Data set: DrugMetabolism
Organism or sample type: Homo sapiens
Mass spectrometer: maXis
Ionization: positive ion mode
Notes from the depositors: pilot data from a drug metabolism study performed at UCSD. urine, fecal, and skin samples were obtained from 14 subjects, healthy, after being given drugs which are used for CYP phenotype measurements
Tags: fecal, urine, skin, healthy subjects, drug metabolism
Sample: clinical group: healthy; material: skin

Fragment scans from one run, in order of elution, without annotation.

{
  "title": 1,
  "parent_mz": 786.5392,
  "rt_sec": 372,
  "peakList": {"81.066": 2, "117.083": 2, "137.093": 2, "175.135": 4, "184.068": 3, "206.056": 2, "244.165": 5, "258.042": 2, "261.207": 2, "267.196": 2, "273.232": 2, "293.692": 2, "302.702": 3, "331.228": 2, "335.229": 2, "365.134": 6, "429.390": 3, "617.150": 2, "617.485": 2, "619.347": 2, "619.516": 2, "679.448": 2, "691.504": 3, "751.592": 2, "769.446": 3, "783.105": 2, "783.188": 3, "783.546": 12, "783.633": 4, "783.869": 12, "784.056": 4, "784.200": 15, "784.532": 15, "784.621": 3, "784.981": 3, "786.541": 100}
}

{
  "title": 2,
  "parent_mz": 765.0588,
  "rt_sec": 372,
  "peakList": {"99.075": 16, "101.093": 28, "108.081": 48, "115.072": 27, "116.077": 12, "117.086": 55, "118.095": 18, "137.105": 41, "157.120": 28, "166.125": 40, "175.132": 90, "195.146": 21, "204.928": 10, "205.150": 12, "216.158": 17, "231.213": 11, "233.176": 100, "234.835": 10, "262.193": 24, "291.216": 27, "304.797": 10, "309.227": 12, "331.256": 10, "337.109": 12, "349.261": 16, "350.252": 16, "351.225": 11, "367.268": 18, "408.303": 15, "426.251": 10, "483.342": 11, "559.527": 10, "570.346": 16, "598.410": 10, "746.587": 10, "763.526": 14}
}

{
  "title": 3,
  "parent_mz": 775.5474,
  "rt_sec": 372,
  "peakList": {"81.026": 15, "87.039": 25, "99.077": 14, "115.071": 21, "117.087": 65, "157.101": 24, "159.134": 21, "175.133": 68, "176.138": 23, "186.124": 45, "215.144": 94, "231.156": 14, "233.172": 38, "244.166": 83, "247.827": 15, "273.188": 100, "301.200": 32, "302.204": 42, "331.228": 23, "331.728": 17, "360.249": 15, "371.096": 14, "389.248": 40, "429.286": 25, "445.275": 16, "447.290": 25, "503.327": 19, "505.345": 34, "506.353": 17, "563.379": 39, "621.415": 39, "679.469": 29, "737.495": 35, "738.533": 16, "771.510": 14, "771.665": 14}
}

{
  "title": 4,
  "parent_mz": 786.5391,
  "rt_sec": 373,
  "peakList": {"102.099": 2, "157.104": 2, "175.128": 2, "186.121": 2, "233.177": 2, "273.186": 3, "301.197": 2, "331.202": 1, "332.188": 2, "337.111": 1, "338.120": 1, "365.140": 4, "366.135": 2, "389.254": 2, "408.313": 1, "430.982": 1, "455.283": 2, "490.818": 1, "531.356": 2, "545.407": 1, "574.513": 1, "621.412": 2, "680.462": 1, "733.443": 1, "747.888": 2, "766.546": 2, "780.964": 1, "781.726": 1, "782.559": 1, "783.537": 9, "783.867": 5, "784.052": 4, "784.209": 5, "784.537": 7, "784.866": 4, "786.537": 100}
}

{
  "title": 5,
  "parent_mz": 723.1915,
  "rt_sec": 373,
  "peakList": {"87.039": 6, "99.075": 15, "101.089": 6, "103.094": 5, "108.082": 55, "109.082": 7, "115.071": 23, "117.087": 100, "118.089": 11, "137.105": 24, "157.119": 20, "159.128": 6, "166.129": 12, "175.130": 56, "176.141": 5, "195.146": 17, "196.146": 6, "231.155": 7, "233.173": 48, "262.193": 7, "273.188": 5, "291.216": 16, "292.293": 5, "293.228": 6, "309.225": 6, "349.262": 11, "365.126": 9, "468.415": 6, "483.358": 7, "629.502": 6, "647.471": 8, "663.460": 12, "664.465": 7, "685.423": 10, "720.798": 6, "721.494": 11}
}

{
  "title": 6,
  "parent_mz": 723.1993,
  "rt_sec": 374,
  "peakList": {"87.042": 20, "97.059": 14, "99.074": 38, "101.090": 28, "108.082": 81, "115.071": 75, "117.088": 84, "137.103": 28, "146.109": 14, "157.120": 33, "158.123": 11, "166.124": 43, "175.132": 100, "176.135": 10, "186.121": 10, "195.149": 46, "196.151": 11, "204.150": 17, "233.174": 81, "234.171": 17, "262.706": 10, "291.220": 29, "318.190": 10, "325.279": 12, "349.261": 21, "367.262": 16, "397.418": 10, "407.298": 13, "416.314": 11, "425.304": 12, "453.987": 14, "465.352": 14, "467.376": 10, "647.490": 19, "663.443": 19, "721.467": 13}
}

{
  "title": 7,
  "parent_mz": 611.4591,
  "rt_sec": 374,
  "peakList": {"81.025": 4, "99.048": 7, "158.988": 4, "173.118": 4, "175.133": 4, "205.199": 7, "211.130": 6, "217.126": 5, "259.208": 4, "269.136": 3, "290.232": 4, "295.115": 7, "295.222": 4, "319.090": 6, "328.336": 4, "337.111": 7, "347.285": 3, "365.316": 5, "371.249": 4, "385.141": 4, "411.400": 4, "422.823": 4, "423.363": 100, "424.365": 45, "424.404": 4, "425.366": 6, "425.842": 4, "491.124": 4, "530.440": 4, "558.008": 4, "558.392": 4, "588.192": 4, "608.461": 4, "608.527": 5, "609.462": 7, "609.504": 15}
}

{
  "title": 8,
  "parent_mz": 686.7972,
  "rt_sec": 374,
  "peakList": {"108.092": 25, "137.097": 23, "157.119": 14, "161.131": 13, "166.129": 17, "190.095": 14, "206.132": 16, "208.134": 18, "216.179": 21, "225.151": 16, "233.175": 14, "247.827": 15, "265.139": 21, "269.134": 15, "279.122": 14, "300.297": 17, "337.107": 40, "339.118": 18, "356.106": 16, "367.322": 16, "377.226": 32, "409.741": 17, "417.149": 17, "466.398": 17, "582.379": 14, "603.438": 100, "604.462": 20, "613.368": 15, "661.768": 14, "666.519": 13, "666.609": 19, "683.516": 26, "684.531": 18, "684.643": 35, "684.671": 30}
}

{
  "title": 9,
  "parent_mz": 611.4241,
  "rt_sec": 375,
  "peakList": {"137.103": 4, "155.076": 5, "171.012": 4, "173.151": 5, "197.078": 3, "204.136": 3, "240.251": 3, "262.260": 3, "279.117": 4, "279.142": 4, "297.166": 3, "307.153": 4, "307.234": 4, "314.172": 4, "327.267": 3, "356.076": 4, "367.313": 4, "398.980": 5, "404.043": 3, "411.382": 4, "415.272": 5, "423.366": 4, "424.366": 3, "425.373": 4, "428.343": 4, "476.527": 3, "479.286": 3, "552.405": 4, "558.019": 4, "573.617": 3, "575.589": 4, "607.509": 3, "609.448": 10, "609.504": 13, "609.572": 4, "611.424": 100}
}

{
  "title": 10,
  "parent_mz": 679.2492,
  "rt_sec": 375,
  "peakList": {"337.106": 43, "338.105": 12, "339.112": 4, "365.135": 100, "366.138": 19, "367.141": 7, "447.301": 3, "603.436": 5, "677.470": 3}
}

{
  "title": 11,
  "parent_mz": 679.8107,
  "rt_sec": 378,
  "peakList": {"117.087": 4, "337.105": 57, "338.113": 10, "365.136": 100, "366.138": 27, "380.245": 3, "438.295": 3, "603.437": 3}
}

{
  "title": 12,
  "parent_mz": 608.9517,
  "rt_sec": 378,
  "peakList": {"81.064": 70, "127.072": 52, "132.967": 52, "137.132": 66, "149.059": 52, "153.051": 50, "185.137": 73, "196.989": 50, "231.205": 50, "242.992": 61, "261.111": 52, "263.130": 50, "267.163": 100, "283.259": 52, "295.157": 95, "337.100": 98, "356.947": 50, "365.153": 70, "366.139": 52, "373.303": 55, "379.168": 52, "383.128": 52, "413.191": 61, "438.183": 73, "441.285": 64, "455.200": 52, "467.374": 55, "557.896": 77, "576.507": 59, "585.317": 57, "601.439": 57, "605.492": 64, "606.474": 59, "606.510": 73, "607.317": 64, "607.382": 70}
}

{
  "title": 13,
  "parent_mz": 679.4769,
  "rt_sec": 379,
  "peakList": {"233.175": 3, "273.186": 5, "305.875": 5, "306.215": 4, "337.106": 68, "338.108": 13, "339.105": 3, "343.221": 4, "365.137": 100, "366.140": 29, "367.142": 8, "380.255": 5, "380.736": 3, "409.768": 5, "439.289": 5, "447.287": 4, "467.317": 6, "467.816": 3, "496.334": 3, "568.072": 3, "625.004": 3, "663.467": 4, "677.127": 6}
}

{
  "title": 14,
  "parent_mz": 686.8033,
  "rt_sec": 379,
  "peakList": {"100.078": 8, "113.054": 8, "115.073": 18, "118.089": 10, "123.037": 11, "171.146": 10, "178.092": 10, "186.121": 8, "226.986": 8, "233.178": 18, "245.124": 13, "264.154": 11, "264.180": 9, "271.118": 17, "282.280": 8, "283.260": 10, "285.276": 8, "297.280": 15, "337.104": 20, "380.750": 9, "403.300": 11, "409.765": 8, "446.272": 8, "524.328": 11, "525.361": 8, "532.715": 8, "539.261": 13, "550.891": 12, "600.406": 13, "603.440": 15, "612.393": 10, "679.592": 15, "683.005": 8, "683.649": 9, "684.660": 15, "686.802": 100}
}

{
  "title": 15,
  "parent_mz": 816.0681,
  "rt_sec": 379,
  "peakList": {"135.114": 10, "137.105": 7, "157.101": 6, "159.107": 7, "161.115": 8, "175.130": 7, "186.121": 12, "206.139": 7, "215.146": 15, "232.267": 7, "233.174": 6, "244.160": 7, "267.178": 6, "290.066": 6, "291.205": 13, "322.199": 7, "337.106": 14, "342.220": 8, "373.090": 8, "389.257": 9, "467.314": 11, "505.348": 10, "612.932": 8, "652.593": 7, "678.068": 6, "735.534": 7, "773.049": 7, "795.538": 8, "812.542": 12, "813.565": 8, "813.604": 12, "813.641": 10, "813.914": 7, "814.217": 10, "814.537": 21, "816.063": 100}
}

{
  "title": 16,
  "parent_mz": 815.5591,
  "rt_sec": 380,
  "peakList": {"146.108": 6, "149.080": 5, "165.076": 5, "185.152": 6, "215.146": 8, "215.168": 4, "228.827": 5, "235.999": 7, "243.154": 5, "281.049": 4, "325.131": 7, "337.095": 8, "355.069": 12, "364.254": 6, "373.089": 5, "399.092": 5, "427.279": 7, "447.291": 7, "447.814": 5, "469.379": 5, "487.327": 7, "503.118": 6, "513.983": 5, "542.452": 7, "620.905": 6, "621.424": 8, "644.388": 5, "652.599": 9, "735.521": 5, "772.470": 6, "787.544": 5, "811.562": 10, "813.084": 12, "813.557": 7, "813.703": 7, "815.561": 100}
}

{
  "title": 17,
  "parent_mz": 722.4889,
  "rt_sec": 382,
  "peakList": {"87.037": 4, "99.077": 3, "108.082": 11, "117.088": 12, "137.104": 7, "157.122": 4, "166.124": 3, "175.131": 9, "233.175": 11, "291.216": 4, "439.204": 9, "495.267": 20, "496.270": 7, "551.328": 23, "552.332": 13, "607.393": 42, "608.396": 20, "609.397": 5, "663.455": 100, "664.461": 45, "665.460": 7, "685.436": 18, "686.441": 9}
}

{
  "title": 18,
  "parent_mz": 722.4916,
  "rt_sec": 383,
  "peakList": {"87.039": 4, "108.082": 5, "115.073": 3, "117.087": 12, "137.105": 5, "175.129": 14, "233.177": 7, "291.219": 4, "327.076": 4, "383.135": 5, "439.205": 7, "495.263": 21, "496.267": 7, "551.329": 28, "552.334": 14, "553.336": 5, "607.390": 50, "608.393": 22, "609.390": 5, "663.455": 100, "664.457": 51, "665.461": 10, "685.436": 25, "686.439": 7}
}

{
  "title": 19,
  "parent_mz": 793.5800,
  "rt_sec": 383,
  "peakList": {"87.041": 19, "99.074": 21, "108.081": 23, "115.071": 27, "117.086": 37, "137.102": 40, "157.119": 25, "166.125": 47, "173.117": 12, "175.130": 100, "176.133": 14, "193.145": 13, "204.155": 41, "233.175": 51, "234.180": 17, "262.197": 24, "262.225": 12, "273.204": 15, "282.711": 16, "289.216": 8, "291.217": 31, "337.099": 15, "349.762": 12, "367.275": 24, "407.306": 13, "417.251": 11, "425.308": 14, "465.348": 9, "483.355": 17, "494.393": 9, "541.389": 13, "657.487": 11, "715.519": 9, "745.178": 12, "746.181": 8, "762.701": 10}
}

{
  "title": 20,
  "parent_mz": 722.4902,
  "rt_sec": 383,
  "peakList": {"99.076": 3, "108.083": 4, "117.087": 11, "137.102": 3, "166.124": 4, "175.131": 8, "233.174": 3, "439.200": 7, "495.265": 14, "496.271": 4, "551.328": 21, "552.334": 8, "607.392": 29, "608.396": 17, "663.453": 100, "664.457": 52, "665.461": 7, "685.436": 19, "686.432": 5}
}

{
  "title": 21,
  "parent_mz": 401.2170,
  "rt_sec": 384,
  "peakList": {"97.051": 9, "115.961": 10, "117.957": 14, "118.959": 6, "148.972": 8, "163.072": 35, "217.065": 6, "229.925": 8, "243.913": 8, "278.076": 6, "278.959": 6, "282.958": 6, "285.125": 10, "295.988": 8, "299.178": 9, "336.991": 8, "337.986": 10, "339.989": 6, "340.981": 14, "348.989": 7, "352.680": 100, "353.182": 19, "353.681": 52, "354.178": 17, "354.685": 10, "354.836": 11, "355.169": 6, "358.057": 7, "358.997": 7, "360.204": 13, "361.179": 9, "378.006": 25, "381.697": 8, "387.023": 12, "399.311": 57, "401.221": 8}
}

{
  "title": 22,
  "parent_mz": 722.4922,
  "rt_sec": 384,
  "peakList": {"108.082": 4, "117.088": 9, "157.120": 4, "175.132": 11, "233.175": 9, "383.137": 3, "439.207": 8, "495.267": 18, "496.272": 6, "551.329": 25, "552.326": 9, "607.391": 38, "608.393": 13, "663.453": 100, "664.456": 46, "665.457": 8, "685.435": 20, "686.436": 6}
}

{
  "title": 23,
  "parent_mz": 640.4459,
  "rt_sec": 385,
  "peakList": {"97.061": 3, "115.103": 8, "123.078": 6, "171.008": 5, "172.066": 4, "173.152": 3, "175.125": 4, "193.122": 5, "199.101": 7, "213.997": 5, "217.102": 5, "221.078": 4, "248.161": 6, "271.010": 4, "283.241": 4, "337.104": 6, "350.399": 6, "354.349": 4, "386.968": 5, "441.329": 3, "453.153": 3, "456.402": 4, "480.420": 5, "514.371": 6, "534.544": 4, "573.535": 4, "597.382": 5, "606.887": 5, "625.567": 4, "637.196": 5, "637.459": 7, "637.539": 11, "638.165": 3, "638.452": 5, "638.602": 4, "640.445": 100}
}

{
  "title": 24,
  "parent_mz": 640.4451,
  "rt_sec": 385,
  "peakList": {"137.055": 3, "149.055": 3, "173.107": 2, "217.103": 7, "237.184": 3, "244.845": 2, "249.142": 3, "249.202": 3, "256.237": 3, "265.167": 2, "283.259": 3, "295.142": 3, "325.202": 3, "338.088": 2, "365.149": 2, "371.279": 3, "411.376": 2, "421.355": 3, "422.187": 2, "473.138": 3, "524.268": 2, "543.381": 2, "619.457": 2, "620.521": 4, "620.703": 4, "621.500": 3, "629.447": 3, "632.996": 3, "633.636": 2, "637.471": 5, "637.535": 7, "637.985": 5, "638.491": 4, "638.551": 4, "638.615": 6, "640.446": 100}
}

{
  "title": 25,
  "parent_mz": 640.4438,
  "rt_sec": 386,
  "peakList": {"99.034": 2, "173.150": 4, "195.142": 3, "200.066": 3, "207.106": 4, "214.153": 3, "225.104": 2, "233.172": 3, "243.181": 2, "325.207": 3, "337.110": 5, "338.120": 3, "338.241": 3, "340.960": 2, "387.266": 3, "411.358": 3, "423.033": 3, "446.252": 3, "447.324": 3, "467.390": 2, "536.483": 2, "598.317": 4, "619.024": 2, "620.065": 4, "624.992": 2, "629.447": 2, "636.931": 3, "637.290": 2, "637.963": 4, "638.464": 4, "638.507": 3, "638.609": 4, "640.443": 100}
}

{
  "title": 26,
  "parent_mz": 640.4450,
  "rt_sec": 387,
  "peakList": {"95.045": 2, "99.114": 2, "115.109": 4, "117.086": 3, "132.983": 2, "169.081": 3, "184.134": 2, "199.183": 2, "214.151": 4, "217.100": 2, "243.030": 2, "243.175": 3, "272.195": 3, "279.234": 2, "306.251": 2, "330.255": 2, "340.310": 2, "394.163": 2, "411.358": 2, "420.243": 2, "461.465": 2, "582.457": 3, "617.986": 2, "624.303": 2, "626.342": 2, "633.036": 2, "635.463": 2, "636.277": 3, "636.973": 2, "637.403": 3, "637.551": 4, "637.966": 3, "638.328": 2, "638.466": 3, "638.537": 4, "640.443": 100}
}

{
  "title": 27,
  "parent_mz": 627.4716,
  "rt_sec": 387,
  "peakList": {"81.026": 5, "108.081": 3, "115.107": 12, "117.089": 4, "157.095": 4, "173.154": 17, "174.156": 6, "175.134": 3, "185.136": 24, "188.117": 5, "207.069": 4, "214.153": 17, "243.176": 10, "263.256": 4, "283.283": 5, "289.224": 3, "290.947": 4, "312.224": 3, "333.237": 5, "353.972": 3, "412.375": 3, "413.999": 6, "431.337": 3, "458.989": 3, "479.284": 3, "542.004": 4, "543.389": 3, "560.033": 4, "610.395": 4, "624.034": 100, "624.214": 4, "624.530": 7, "625.042": 10, "625.499": 8, "625.916": 4, "627.474": 3}
}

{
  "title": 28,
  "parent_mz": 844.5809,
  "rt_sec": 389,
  "peakList": {"99.076": 9, "101.091": 9, "117.085": 12, "179.079": 11, "184.068": 9, "187.150": 9, "233.178": 11, "239.102": 7, "269.251": 7, "273.193": 7, "286.137": 17, "300.225": 9, "303.222": 10, "310.219": 7, "365.032": 8, "371.097": 8, "377.215": 8, "477.169": 9, "481.253": 7, "505.340": 7, "601.919": 7, "606.060": 8, "640.938": 7, "650.962": 8, "738.275": 11, "784.207": 11, "785.712": 8, "840.252": 10, "840.626": 9, "841.642": 10, "841.952": 13, "842.110": 18, "842.237": 19, "842.585": 22, "842.649": 17, "844.573": 100}
}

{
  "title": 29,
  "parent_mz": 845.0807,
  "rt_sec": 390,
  "peakList": {"87.043": 4, "99.078": 6, "117.080": 3, "136.081": 3, "206.135": 3, "233.085": 3, "233.173": 3, "252.152": 3, "253.079": 3, "269.140": 3, "273.172": 3, "318.225": 4, "319.017": 3, "331.720": 3, "337.102": 10, "343.068": 3, "366.148": 6, "393.032": 3, "421.877": 3, "437.223": 3, "438.259": 3, "447.290": 3, "505.339": 3, "591.588": 3, "717.167": 3, "737.492": 4, "737.586": 3, "821.018": 3, "831.084": 3, "841.600": 8, "841.926": 10, "842.088": 6, "842.257": 12, "842.602": 6, "843.580": 26, "845.080": 100}
}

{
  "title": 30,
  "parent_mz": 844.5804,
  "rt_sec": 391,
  "peakList": {"83.080": 2, "99.077": 4, "115.068": 2, "117.088": 2, "157.119": 8, "167.099": 2, "186.119": 4, "194.107": 2, "199.932": 2, "215.139": 4, "239.096": 2, "245.167": 2, "255.021": 2, "330.227": 3, "375.259": 2, "412.163": 2, "447.289": 3, "499.057": 2, "505.345": 2, "529.389": 3, "561.433": 3, "563.364": 3, "679.470": 4, "703.372": 2, "788.451": 2, "827.650": 2, "837.116": 2, "841.395": 2, "841.585": 3, "841.916": 3, "842.106": 7, "842.565": 6, "842.622": 8, "842.683": 2, "843.058": 4, "844.580": 100}
}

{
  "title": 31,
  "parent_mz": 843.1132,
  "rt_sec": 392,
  "peakList": {"112.054": 25, "121.026": 28, "127.137": 29, "137.106": 38, "157.103": 34, "159.134": 41, "175.122": 27, "180.112": 35, "186.117": 47, "195.146": 31, "210.126": 33, "215.089": 39, "221.108": 38, "254.210": 34, "302.203": 35, "315.196": 30, "337.103": 51, "351.222": 27, "389.241": 35, "401.153": 29, "407.287": 25, "447.291": 71, "499.337": 31, "521.506": 31, "583.301": 29, "600.388": 28, "737.505": 27, "738.496": 26, "756.719": 26, "797.361": 28, "832.095": 27, "839.648": 100, "840.334": 38, "840.663": 36, "841.576": 81, "843.106": 50}
}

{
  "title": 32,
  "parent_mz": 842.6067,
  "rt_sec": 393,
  "peakList": {"157.117": 32, "175.130": 53, "185.112": 24, "195.136": 27, "215.143": 28, "272.164": 26, "273.192": 27, "302.208": 41, "331.228": 36, "331.258": 35, "337.105": 59, "338.109": 25, "389.257": 37, "447.291": 25, "448.324": 35, "496.342": 25, "499.273": 24, "505.333": 27, "561.368": 39, "589.274": 27, "621.428": 41, "685.388": 23, "728.212": 41, "765.095": 23, "787.528": 26, "824.101": 24, "833.583": 32, "838.720": 24, "839.652": 81, "840.241": 31, "840.652": 69, "842.605": 100}
}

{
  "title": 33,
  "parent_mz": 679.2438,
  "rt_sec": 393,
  "peakList": {"186.120": 3, "337.106": 50, "338.111": 15, "365.136": 100, "366.139": 28, "367.138": 3}
}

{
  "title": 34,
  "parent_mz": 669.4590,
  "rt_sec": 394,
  "peakList": {"108.082": 7, "109.058": 7, "116.112": 8, "117.083": 9, "118.082": 7, "175.130": 14, "217.114": 8, "236.097": 9, "239.125": 8, "243.122": 7, "243.162": 9, "252.227": 7, "272.192": 11, "279.187": 8, "279.292": 9, "290.153": 9, "293.195": 8, "311.294": 21, "349.189": 7, "357.218": 8, "371.101": 7, "373.166": 9, "406.386": 10, "417.307": 9, "445.312": 7, "463.998": 7, "524.916": 8, "553.342": 7, "608.774": 8, "610.424": 9, "621.412": 11, "666.435": 7, "666.640": 11, "667.494": 18, "667.546": 25, "669.463": 100}
}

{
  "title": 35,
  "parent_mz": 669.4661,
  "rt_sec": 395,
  "peakList": {"99.112": 6, "108.077": 6, "111.078": 6, "111.115": 5, "117.085": 10, "133.081": 5, "173.152": 4, "185.136": 6, "193.141": 5, "209.132": 6, "220.080": 6, "231.156": 4, "242.995": 5, "273.188": 5, "277.138": 4, "291.218": 5, "310.284": 4, "323.159": 7, "333.143": 6, "337.100": 7, "359.065": 4, "365.138": 13, "391.346": 7, "407.366": 5, "427.329": 5, "438.290": 6, "448.821": 4, "551.375": 5, "666.469": 5, "666.548": 8, "666.998": 10, "667.058": 6, "667.340": 5, "667.503": 7, "667.550": 12, "669.462": 100}
}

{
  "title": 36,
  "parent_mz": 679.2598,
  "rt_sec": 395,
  "peakList": {"233.170": 3, "337.105": 54, "338.108": 14, "365.137": 100, "366.139": 29, "367.138": 6}
}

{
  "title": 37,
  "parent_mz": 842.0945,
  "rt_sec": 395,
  "peakList": {"81.025": 29, "108.079": 40, "108.097": 48, "115.073": 29, "117.091": 43, "158.112": 46, "173.115": 30, "191.018": 30, "207.023": 34, "215.140": 37, "273.181": 64, "365.183": 37, "368.416": 39, "389.247": 33, "393.301": 28, "407.307": 37, "419.299": 31, "433.049": 33, "467.309": 36, "523.405": 34, "559.012": 36, "563.396": 30, "585.134": 40, "639.357": 28, "640.563": 30, "651.572": 39, "679.449": 49, "703.626": 31, "719.422": 29, "737.503": 30, "743.251": 28, "766.487": 31, "795.735": 34, "839.439": 31, "839.667": 51, "842.093": 100}
}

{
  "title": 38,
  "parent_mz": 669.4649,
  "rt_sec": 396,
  "peakList": {"87.039": 4, "88.042": 5, "95.080": 4, "108.073": 4, "115.072": 3, "158.986": 3, "173.156": 4, "214.162": 4, "218.197": 5, "243.177": 5, "244.158": 5, "272.198": 4, "281.157": 4, "283.173": 4, "309.288": 3, "310.219": 4, "311.292": 3, "325.166": 4, "329.149": 3, "357.167": 3, "365.137": 4, "392.266": 4, "425.046": 3, "429.282": 3, "469.335": 4, "506.223": 4, "575.409": 4, "666.202": 3, "666.402": 3, "666.437": 4, "666.623": 3, "666.791": 4, "666.989": 11, "667.533": 14, "667.958": 5, "669.464": 100}
}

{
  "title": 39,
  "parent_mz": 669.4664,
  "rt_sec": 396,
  "peakList": {"115.074": 5, "115.108": 4, "117.087": 5, "137.104": 4, "149.056": 4, "153.047": 5, "173.152": 5, "175.130": 8, "192.097": 5, "207.976": 4, "215.155": 6, "223.912": 5, "227.163": 4, "243.217": 6, "255.034": 4, "295.249": 3, "309.288": 7, "311.225": 4, "337.106": 9, "365.132": 7, "369.083": 5, "369.931": 4, "546.996": 4, "587.981": 4, "592.490": 4, "639.629": 5, "649.531": 4, "661.282": 6, "666.299": 4, "666.523": 4, "667.002": 4, "667.302": 7, "667.406": 5, "667.496": 7, "667.551": 9, "669.467": 100}
}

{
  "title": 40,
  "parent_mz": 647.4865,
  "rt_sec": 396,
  "peakList": {"117.089": 7, "173.154": 12, "175.129": 12, "233.177": 3, "337.106": 100, "338.111": 8, "645.483": 3}
}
